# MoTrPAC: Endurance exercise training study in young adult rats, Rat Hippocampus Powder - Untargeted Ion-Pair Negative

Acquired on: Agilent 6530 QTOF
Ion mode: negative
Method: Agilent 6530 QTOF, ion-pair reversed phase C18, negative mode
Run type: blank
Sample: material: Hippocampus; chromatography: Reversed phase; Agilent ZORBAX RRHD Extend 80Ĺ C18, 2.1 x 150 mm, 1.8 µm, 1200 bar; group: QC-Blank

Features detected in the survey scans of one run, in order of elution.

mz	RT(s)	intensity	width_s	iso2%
615.039	789	1.6e3	27	-
583.033	789	1.5e3	29	-
460.158	789	1.3e3	5	-
885.036	789	1.3e3	10	-
809.034	789	1.2e3	10	-
895.066	789	1.2e3	4	-
616.036	789	1.0e3	11	-
716.041	789	1.0e3	9	-
891.023	789	9.7e2	7	-
50.544	789	7.7e2	7	-
755.043	790	1.8e3	15	-
457.181	790	1.7e3	6	-
701.040	790	1.7e3	20	-
775.034	790	1.6e3	18	-
591.035	790	1.4e3	21	-
608.037	790	7.6e2	10	-
683.043	791	1.8e3	15	-
733.033	791	1.7e3	9	-
609.025	791	1.5e3	7	-
531.021	791	1.2e3	11	-
726.043	791	1.0e3	12	-
923.042	791	9.8e2	18	-
732.022	791	9.1e2	13	-
560.031	791	6.9e2	6	-
627.031	792	1.7e3	33	-
679.038	792	1.7e3	21	-
605.022	792	1.6e3	38	-
577.032	792	1.6e3	47	94
625.036	792	1.4e3	20	-
686.032	792	1.1e3	19	-
690.051	792	1.1e3	10	-
537.027	792	1.0e3	15	-
812.040	792	9.8e2	10	-
527.018	792	8.3e2	13	-
551.028	793	1.9e3	6	-
771.039	793	1.6e3	18	-
861.040	793	1.5e3	19	-
801.047	793	1.5e3	21	-
905.046	793	1.2e3	9	-
833.055	793	1.2e3	10	-
561.030	793	1.2e3	24	-
563.016	793	1.1e3	7	-
652.043	793	1.0e3	8	-
668.037	793	8.6e2	8	-
752.056	793	8.3e2	7	-
989.042	793	8.0e2	8	-
961.051	793	7.5e2	16	-
774.040	793	7.5e2	7	-
823.048	794	1.7e3	18	-
797.049	794	1.6e3	27	-
835.037	794	1.4e3	7	-
724.049	794	1.2e3	16	-
845.036	794	1.2e3	12	-
525.033	794	1.1e3	17	-
967.062	794	1.0e3	12	-
903.039	794	9.7e2	12	-
487.019	794	9.1e2	10	-
648.049	794	8.7e2	8	-
1039.025	794	8.0e2	17	-
804.047	794	7.4e2	6	-
639.035	795	1.9e3	18	-
623.036	795	1.7e3	25	-
825.041	795	1.7e3	14	-
661.040	795	1.6e3	7	-
619.033	795	1.5e3	14	-
819.034	795	1.4e3	20	-
617.040	795	1.3e3	22	-
734.053	795	1.1e3	7	-
893.039	795	1.1e3	9	-
746.030	795	9.2e2	7	-
719.039	796	1.9e3	24	-
635.026	796	1.7e3	13	-
607.036	796	1.6e3	33	-
569.028	796	1.5e3	39	-
734.038	796	1.2e3	21	-
780.042	796	1.2e3	7	-
937.045	796	1.1e3	13	-
517.026	796	7.3e2	5	-
969.043	796	6.3e2	13	-
869.047	797	1.9e3	8	-
699.038	797	1.8e3	25	-
765.038	797	1.7e3	17	-
631.031	797	1.7e3	27	-
801.038	797	1.7e3	7	-
587.021	797	1.6e3	5	-
919.050	797	1.4e3	21	-
698.037	797	1.4e3	8	-
650.024	797	1.3e3	8	-
61.094	797	1.3e3	10	-
545.022	797	1.3e3	11	-
788.048	797	1.3e3	15	-
680.054	797	1.1e3	6	-
732.044	797	1.1e3	8	-
712.044	797	9.6e2	9	-
61.966	797	9.3e2	7	-
630.037	797	7.8e2	7	-
599.025	798	1.5e3	11	-
579.041	798	1.4e3	8	-
61.134	798	1.3e3	12	-
573.025	798	1.2e3	18	-
60.304	798	1.2e3	8	-
682.037	798	1.1e3	9	-
61.925	798	1.0e3	6	-
141.017	798	1.0e3	16	-
921.045	798	1.0e3	15	-
794.059	798	8.2e2	9	-
743.042	799	2.0e3	20	-
589.035	799	1.7e3	16	-
799.046	799	1.6e3	16	-
595.031	799	1.6e3	27	-
609.033	799	1.5e3	53	-
60.227	799	1.4e3	9	-
61.173	799	1.4e3	10	-
60.344	799	1.4e3	10	-
60.266	799	1.3e3	10	-
61.014	799	1.3e3	8	-
60.107	799	1.1e3	7	-
764.030	799	8.8e2	9	-
838.045	799	8.4e2	12	-
551.031	800	1.7e3	30	-
625.045	800	1.5e3	6	-
61.053	800	1.5e3	10	-
50.001	800	1.5e3	13	-
740.040	800	1.4e3	7	-
836.048	800	1.3e3	12	-
656.050	800	1.3e3	35	-
50.035	800	1.3e3	17	-
676.041	800	1.3e3	16	-
50.071	800	1.2e3	14	-
959.067	800	1.1e3	13	-
949.064	800	1.1e3	11	-
652.031	800	1.1e3	6	-
786.041	800	1.1e3	5	-
989.067	800	8.4e2	7	-
903.046	801	1.8e3	15	-
597.022	801	1.6e3	27	-
694.035	801	1.5e3	15	-
877.043	801	1.4e3	25	-
60.147	801	1.3e3	9	-
927.049	801	1.2e3	5	-
634.039	801	1.1e3	12	-
618.024	801	8.5e2	16	-
920.064	801	8.2e2	11	-
803.039	802	1.9e3	16	-
851.049	802	1.7e3	15	-
50.800	802	1.5e3	10	-
674.047	802	1.2e3	12	-
603.039	802	1.2e3	5	-
828.052	802	1.1e3	8	-
505.008	802	1.1e3	8	-
515.022	802	9.1e2	10	-
620.032	802	8.2e2	26	-
884.043	802	8.2e2	10	-
593.030	803	1.9e3	54	-
865.047	803	1.7e3	14	-
554.008	803	1.6e3	74	-
772.051	803	1.4e3	6	-
718.042	803	1.4e3	14	-
714.041	803	1.3e3	20	-
565.019	803	1.2e3	9	-
931.044	803	1.2e3	20	-
571.031	803	1.2e3	5	-
616.048	803	1.2e3	10	-
818.056	803	1.1e3	15	-
533.026	803	1.1e3	10	-
951.046	803	1.1e3	13	-
612.032	803	9.6e2	9	-
614.034	803	9.1e2	17	-
539.024	803	7.9e2	7	-
547.030	803	7.8e2	6	-
651.034	804	1.8e3	25	-
591.026	804	1.6e3	17	-
738.055	804	1.5e3	8	-
925.059	804	1.4e3	31	-
722.045	804	1.3e3	21	-
756.049	804	1.3e3	20	-
628.032	804	1.2e3	44	-
579.026	804	1.2e3	6	-
644.038	804	1.1e3	18	-
810.039	804	1.0e3	6	-
904.042	804	8.5e2	9	-
659.035	805	2.0e3	54	-
685.045	805	1.9e3	19	-
661.040	805	1.7e3	4	-
596.006	805	1.7e3	28	-
875.050	805	1.6e3	19	-
889.039	805	1.5e3	10	-
646.035	805	1.3e3	15	-
617.028	805	1.2e3	10	-
935.059	805	1.1e3	12	-
638.036	805	1.1e3	35	-
115.921	805	1.1e3	13	-
622.034	805	9.7e2	9	-
543.027	805	9.3e2	8	-
912.046	805	7.3e2	5	-
913.052	806	1.8e3	21	-
687.039	806	1.8e3	16	-
629.032	806	1.7e3	54	-
776.046	806	1.7e3	15	-
915.060	806	1.5e3	40	-
929.060	806	1.5e3	14	-
750.041	806	1.2e3	8	-
963.056	806	1.2e3	12	-
874.062	806	1.1e3	15	-
225.927	806	1.1e3	8	-
987.052	806	1.0e3	13	-
965.057	806	9.7e2	25	-
904.067	806	9.1e2	8	-
624.021	806	8.4e2	7	-
458.241	807	2.0e3	5	-
800.058	807	1.7e3	9	-
625.027	807	1.6e3	12	-
587.025	807	1.6e3	22	-
613.031	807	1.5e3	48	-
690.039	807	1.5e3	47	-
848.063	807	1.4e3	14	-
716.049	807	1.4e3	7	-
931.060	807	1.4e3	21	-
925.047	807	1.3e3	9	-
933.047	807	1.1e3	10	-
1011.046	807	8.3e2	14	-
602.035	807	8.3e2	5	-
525.017	807	6.9e2	11	-
911.050	808	2.0e3	22	-
717.040	808	2.0e3	17	-
629.028	808	1.8e3	8	-
881.051	808	1.7e3	21	101
611.034	808	1.7e3	6	-
907.062	808	1.6e3	30	-
621.031	808	1.6e3	10	-
895.060	808	1.6e3	33	-
754.040	808	1.5e3	17	-
648.038	808	1.5e3	14	-
782.060	808	1.4e3	15	-
623.032	808	1.4e3	11	-
583.023	808	1.3e3	10	-
603.023	808	1.3e3	7	-
941.055	808	1.3e3	28	-
828.069	808	1.1e3	4	-
945.060	808	1.1e3	12	-
955.051	808	1.1e3	25	-
537.015	808	1.0e3	6	-
939.067	808	9.6e2	7	-
890.052	808	9.1e2	13	-
761.053	809	1.9e3	8	-
865.062	809	1.9e3	30	-
639.025	809	1.8e3	22	-
887.054	809	1.8e3	18	-
752.045	809	1.7e3	25	-
947.066	809	1.7e3	32	-
589.022	809	1.6e3	22	-
796.043	809	1.6e3	16	-
688.036	809	1.6e3	11	-
660.037	809	1.4e3	28	-
616.027	809	1.4e3	21	-
563.029	809	1.3e3	20	-
567.013	809	1.3e3	11	-
902.055	809	1.2e3	6	-
951.066	809	1.1e3	14	-
610.043	809	9.2e2	14	-
698.100	809	8.9e2	8	-
993.060	809	8.7e2	7	-
876.057	809	8.5e2	16	-
924.073	809	8.2e2	5	-
900.045	809	6.8e2	8	-
686.048	810	1.4e3	13	-
746.055	810	1.3e3	8	-
973.067	810	9.0e2	24	-
928.064	810	8.1e2	7	-
867.060	811	2.0e3	16	-
667.034	811	1.9e3	27	-
581.022	811	1.7e3	21	-
933.060	811	1.3e3	16	-
704.041	811	1.3e3	21	-
979.058	811	9.7e2	15	-
916.065	811	9.4e2	9	-
100.934	811	8.9e2	9	-
474.981	811	7.4e2	7	-
989.088	811	6.5e2	6	-
863.056	812	1.9e3	23	-
885.057	812	1.8e3	50	-
905.055	812	1.8e3	13	-
899.055	812	1.6e3	40	-
814.044	812	1.4e3	9	-
682.027	812	1.4e3	15	-
842.047	812	1.3e3	6	-
634.032	812	1.3e3	14	-
927.076	812	1.2e3	10	-
1039.041	812	1.0e3	18	-
620.043	812	9.3e2	5	-
535.016	812	8.2e2	10	-
940.068	812	6.8e2	9	-
689.039	813	2.0e3	39	-
883.061	813	1.8e3	28	-
708.040	813	1.8e3	30	-
921.059	813	1.4e3	18	-
732.046	813	1.4e3	9	-
59.637	813	1.4e3	10	-
830.073	813	1.3e3	18	-
702.035	813	1.2e3	6	-
60.541	813	1.2e3	10	-
391.285	813	1.0e3	10	-
553.015	813	1.0e3	7	-
59.480	813	8.7e2	10	-
468.285	813	7.9e2	11	-
920.046	813	7.3e2	6	-
893.058	814	2.0e3	38	-
657.031	814	2.0e3	14	-
635.037	814	1.9e3	16	-
599.020	814	1.7e3	10	-
778.053	814	1.7e3	10	-
794.046	814	1.6e3	28	-
912.073	814	1.0e3	12	-
982.027	814	1.0e3	9	-
971.042	814	9.5e2	8	-
967.069	814	8.1e2	4	-
740.046	815	1.9e3	15	-
655.025	815	1.8e3	10	-
631.020	815	1.7e3	22	-
913.069	815	1.6e3	28	-
59.519	815	1.6e3	10	-
60.423	815	1.5e3	7	-
60.499	815	1.4e3	8	-
640.048	815	1.4e3	16	-
621.041	815	1.4e3	16	-
599.009	815	1.3e3	22	-
874.059	815	1.3e3	5	-
59.597	815	1.2e3	10	-
573.022	815	1.1e3	5	-
541.011	815	9.7e2	7	-
60.344	815	9.2e2	5	-
906.059	815	9.1e2	14	-
975.079	815	8.9e2	15	-
1001.055	815	7.8e2	8	-
59.558	816	1.8e3	10	-
917.070	816	1.6e3	10	-
696.042	816	1.6e3	45	-
718.035	816	1.5e3	18	-
796.054	816	1.5e3	19	-
555.011	816	1.4e3	24	-
690.052	816	1.3e3	9	-
595.016	816	1.3e3	19	-
963.069	816	1.1e3	13	-
636.028	816	1.0e3	8	-
884.056	816	9.6e2	13	-
920.066	816	9.4e2	11	-
584.021	816	8.8e2	6	-
637.030	817	2.0e3	6	-
871.052	817	1.9e3	26	-
760.043	817	1.8e3	39	-
881.061	817	1.8e3	25	-
744.053	817	1.6e3	7	-
623.019	817	1.6e3	17	-
846.058	817	1.4e3	17	-
921.073	817	1.3e3	10	-
614.038	817	1.1e3	10	-
513.994	817	1.1e3	30	-
660.051	817	1.1e3	9	-
985.050	817	1.0e3	8	-
778.107	817	8.6e2	7	-
61.331	817	8.5e2	5	-
859.055	818	2.0e3	56	-
774.056	818	1.8e3	21	-
897.052	818	1.8e3	36	-
667.029	818	1.6e3	19	-
704.037	818	1.5e3	27	-
662.039	818	1.3e3	25	-
630.031	818	1.1e3	16	-
938.060	818	1.1e3	10	-
950.063	818	1.1e3	8	-
969.057	818	1.0e3	18	-
977.073	818	9.5e2	9	-
50.252	818	8.0e2	10	-
979.072	818	7.9e2	12	-
710.047	819	1.9e3	32	-
834.057	819	1.9e3	41	-
577.013	819	1.8e3	9	-
706.043	819	1.7e3	39	-
724.054	819	1.7e3	7	-
738.043	819	1.6e3	19	-
742.048	819	1.6e3	42	-
784.059	819	1.6e3	10	-
716.053	819	1.5e3	6	-
923.075	819	1.4e3	11	-
955.046	819	1.2e3	12	-
644.031	819	1.1e3	15	-
654.032	819	1.0e3	17	-
563.027	819	8.9e2	4	-
569.016	819	8.5e2	10	-
973.050	819	8.1e2	8	-
903.069	820	2.0e3	16	-
635.024	820	1.9e3	13	-
762.046	820	1.8e3	28	-
444.162	820	1.8e3	6	-
758.046	820	1.7e3	31	-
891.061	820	1.6e3	37	-
901.054	820	1.6e3	29	-
884.071	820	1.6e3	14	-
905.068	820	1.6e3	21	-
810.053	820	1.6e3	18	-
